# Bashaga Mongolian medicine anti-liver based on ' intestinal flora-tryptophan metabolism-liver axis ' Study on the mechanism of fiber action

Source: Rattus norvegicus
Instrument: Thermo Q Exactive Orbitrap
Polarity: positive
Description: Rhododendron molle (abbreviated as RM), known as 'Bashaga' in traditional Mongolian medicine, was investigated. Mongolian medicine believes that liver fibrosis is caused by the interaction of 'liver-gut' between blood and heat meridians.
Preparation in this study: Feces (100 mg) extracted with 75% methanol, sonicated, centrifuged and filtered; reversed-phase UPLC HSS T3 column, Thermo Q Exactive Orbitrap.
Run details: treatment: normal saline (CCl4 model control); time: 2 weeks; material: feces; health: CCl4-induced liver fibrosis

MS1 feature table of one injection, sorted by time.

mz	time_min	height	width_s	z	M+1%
133.1014	7.25	3.1e5	11	-	-
159.1170	7.25	3.0e5	11	-	-
411.3621	7.25	2.9e5	11	-	-
217.1954	7.25	2.8e5	13	-	-
121.1015	7.25	2.8e5	11	-	-
161.1327	7.25	2.8e5	15	-	-
163.1482	7.25	2.7e5	13	-	-
109.1017	7.25	2.6e5	11	-	-
173.1327	7.25	2.5e5	9	-	-
239.2370	7.25	2.5e5	15	-	-
145.1013	7.25	2.4e5	11	-	-
187.1484	7.25	2.2e5	9	-	-
119.0859	7.25	2.2e5	11	-	-
191.1794	7.25	2.1e5	15	-	-
289.2163	7.25	2.1e5	13	-	-
273.2214	7.25	1.9e5	9	-	-
165.0912	7.25	1.9e5	13	-	-
139.1119	7.25	1.7e5	24	-	-
326.1957	7.25	1.5e5	17	-	-
111.0396	7.28	1.9e6	76	-	-
275.1229	7.28	1.5e6	9	2	31
351.2531	7.28	1.2e6	11	-	-
267.1369	7.28	8.1e5	9	-	-
276.1232	7.28	7.8e5	9	-	-
296.6365	7.28	7.2e5	9	-	-
113.5718	7.28	5.2e5	9	-	-
200.2281	7.28	4.4e5	46	-	-
282.2789	7.28	4.1e5	9	-	-
510.2123	7.28	3.5e5	9	-	-
551.2396	7.28	3.4e5	11	-	-
508.2136	7.28	2.9e5	9	-	-
649.3767	7.28	2.4e5	13	-	-
412.2328	7.28	2.0e5	24	-	-
440.3250	7.28	1.4e5	13	-	-
228.0076	7.28	1.3e5	37	-	-
158.1905	7.28	1.2e5	50	-	-
295.2269	7.32	1.1e6	11	1	22
683.5068	7.32	9.8e5	9	1	33
333.2036	7.32	7.6e5	9	-	-
293.2112	7.32	6.5e5	17	-	-
890.4952	7.32	4.1e5	20	-	-
347.2215	7.32	3.7e5	15	-	-
661.5249	7.32	3.1e5	7	-	-
197.1538	7.32	2.9e5	17	-	-
275.2007	7.32	2.7e5	17	-	-
389.2485	7.32	2.4e5	28	-	-
601.3115	7.32	2.2e5	13	-	-
311.2215	7.32	2.1e5	17	-	-
407.2944	7.32	2.0e5	7	-	-
130.1542	7.32	1.9e5	35	-	-
661.4056	7.32	1.8e5	22	-	-
733.3614	7.32	1.7e5	39	-	-
109.5157	7.32	1.7e5	24	-	-
309.3264	7.32	1.5e5	11	-	-
384.2382	7.32	1.3e5	121	-	-
572.3641	7.32	1.2e5	78	-	-
251.2006	7.32	1.2e5	17	-	-
497.3237	7.32	1.2e5	9	-	-
477.3194	7.32	1.2e5	15	-	-
223.1694	7.32	1.2e5	50	-	-
527.8500	7.32	1.1e5	24	-	-
137.1326	7.32	1.1e5	20	-	-
280.1628	7.32	9.9e4	48	-	-
443.3162	7.32	9.7e4	37	-	-
728.4061	7.36	6.8e5	15	1	31
663.3559	7.36	3.6e5	11	1	34
746.4893	7.36	3.5e5	15	-	-
331.2066	7.36	2.8e5	31	-	-
148.1334	7.36	1.6e5	15	-	-
514.3229	7.36	1.5e5	31	-	-
471.3466	7.36	9.3e4	11	-	-
219.2109	7.39	8.8e5	9	-	-
368.1882	7.39	5.5e5	6	-	-
370.1889	7.39	3.6e5	6	-	-
291.1955	7.39	3.4e5	9	-	-
360.2277	7.39	2.9e5	96	-	-
509.3246	7.39	2.3e5	33	-	-
385.3469	7.39	2.3e5	9	-	-
130.5219	7.39	1.7e5	111	-	-
167.1432	7.39	1.6e5	17	-	-
153.1275	7.39	1.4e5	22	-	-
131.9744	7.39	1.4e5	26	-	-
309.2062	7.39	1.3e5	9	-	-
193.1225	7.39	1.2e5	24	-	-
170.9809	7.39	1.2e5	22	-	-
518.3222	7.43	1.2e6	9	-	-
480.3085	7.43	1.1e6	9	-	-
310.2378	7.43	5.2e5	13	-	-
417.3365	7.43	3.2e5	13	-	-
104.1075	7.43	1.6e5	11	-	-
199.1695	7.43	1.5e5	24	-	-
196.1518	7.43	1.4e5	7	-	-
185.1539	7.43	1.3e5	20	-	-
181.1589	7.43	1.3e5	30	-	-
349.2350	7.46	7.9e5	9	-	-
443.3525	7.46	5.9e5	11	-	-
309.2424	7.46	3.1e5	9	-	-
367.3362	7.46	2.5e5	46	1	35
243.0026	7.46	1.3e5	26	-	-
137.9876	7.46	9.2e4	28	-	-
423.3260	7.50	4.1e5	31	1	27
473.3264	7.50	1.6e5	15	-	-
300.2720	7.50	1.5e5	11	-	-
483.3452	7.50	1.4e5	7	-	-
224.0118	7.50	1.1e5	26	-	-
329.2687	7.54	1.8e6	11	1	15
351.2508	7.54	1.8e6	11	1	20
443.1832	7.54	1.7e6	9	1	22
311.2581	7.54	1.4e6	11	-	-
465.1653	7.54	8.3e5	11	-	-
297.2425	7.54	7.4e5	13	1	22
370.2953	7.54	7.3e5	9	-	-
293.2476	7.54	5.4e5	11	-	-
460.2098	7.54	3.7e5	9	-	-
126.0553	7.54	1.8e5	9	-	-
162.0551	7.54	1.1e5	20	-	-
118.0867	7.54	1.0e5	20	-	-
295.2633	7.57	1.4e6	9	1	16
522.3558	7.57	1.3e6	9	-	-
401.3415	7.57	6.3e5	9	1	28
261.2214	7.57	5.2e5	11	-	-
200.2280	7.57	5.0e5	31	-	-
459.3474	7.57	4.9e5	11	-	-
383.3311	7.57	3.5e5	17	-	-
331.2843	7.57	2.9e5	7	-	-
243.2109	7.57	2.0e5	9	-	-
919.5675	7.57	1.8e5	11	3	137
454.3891	7.57	1.6e5	7	-	-
584.3434	7.57	1.1e5	9	-	-
481.3287	7.57	9.5e4	15	-	-
211.0039	7.57	9.4e4	20	-	-
393.2613	7.61	1.7e6	22	1	24
319.0966	7.61	7.0e5	7	-	-
201.9759	7.61	4.8e5	155	-	-
556.3695	7.61	4.1e5	15	-	-
130.1542	7.61	2.1e5	26	-	-
431.3129	7.61	2.1e5	9	-	-
203.9713	7.61	1.8e5	68	-	-
174.1491	7.61	1.7e5	46	-	-
253.1800	7.61	1.6e5	11	-	-
354.9319	7.61	1.6e5	52	-	-
748.4457	7.61	1.5e5	24	-	-
456.3558	7.61	1.4e5	13	-	-
412.2543	7.61	1.3e5	50	-	-
389.7502	7.61	1.2e5	44	-	-
303.2321	7.61	1.2e5	37	-	-
413.3050	7.61	1.2e5	20	-	-
229.1436	7.61	1.1e5	11	-	-
104.0308	7.61	1.1e5	20	-	-
163.0391	7.61	9.5e4	37	-	-
195.0201	7.61	9.4e4	26	-	-
114.0918	7.65	7.7e5	152	-	-
502.2907	7.65	5.0e5	9	-	-
233.1538	7.65	2.0e5	13	-	-
271.1153	7.65	1.8e5	31	-	-
948.5374	7.65	1.8e5	11	-	-
485.3263	7.65	1.6e5	7	-	-
558.3845	7.65	1.4e5	13	-	-
360.7292	7.65	1.3e5	94	-	-
329.1575	7.65	1.2e5	11	-	-
439.3208	7.68	1.1e6	11	1	26
659.3534	7.68	5.4e5	17	1	34
144.0657	7.68	1.8e5	18	-	-
113.0714	7.68	1.5e5	31	-	-
213.9830	7.68	1.2e5	39	-	-
139.0749	7.68	1.1e5	15	-	-
321.2424	7.72	5.4e5	11	1	30
543.2915	7.72	4.2e5	15	1	24
565.2732	7.72	3.2e5	17	-	-
344.3524	7.72	2.5e5	11	-	-
100.0145	7.72	1.2e5	18	-	-
304.3002	7.72	1.0e5	28	-	-
441.3731	7.76	3.2e5	11	-	-
385.3466	7.76	1.9e5	9	-	-
211.1118	7.76	1.6e5	15	-	-
271.2268	7.79	1.6e6	9	-	-
205.1588	7.79	1.5e6	13	-	-
441.3365	7.79	9.6e5	9	1	30
391.3359	7.79	6.5e5	7	-	-
233.1901	7.79	6.0e5	7	-	-
245.1901	7.79	5.0e5	7	-	-
201.1638	7.79	4.4e5	13	-	-
225.2214	7.79	4.4e5	7	-	-
187.1483	7.79	4.3e5	13	-	-
215.1795	7.79	4.1e5	9	-	-
337.2738	7.79	3.0e5	13	-	-
217.1953	7.79	2.6e5	11	-	-
253.2163	7.79	2.1e5	11	-	-
424.3652	7.79	1.7e5	15	-	-
125.9644	7.79	1.5e5	70	-	-
397.3467	7.79	1.4e5	11	-	-
193.1589	7.83	1.0e6	9	-	-
415.3030	7.83	8.8e5	7	-	-
457.3312	7.83	7.3e5	11	1	26
177.1639	7.83	6.6e5	11	-	-
544.3376	7.83	6.3e5	9	-	-
702.4632	7.83	6.1e5	15	1	33
219.1745	7.83	5.1e5	11	-	-
221.1901	7.83	4.7e5	9	-	-
255.2319	7.83	4.3e5	20	-	-
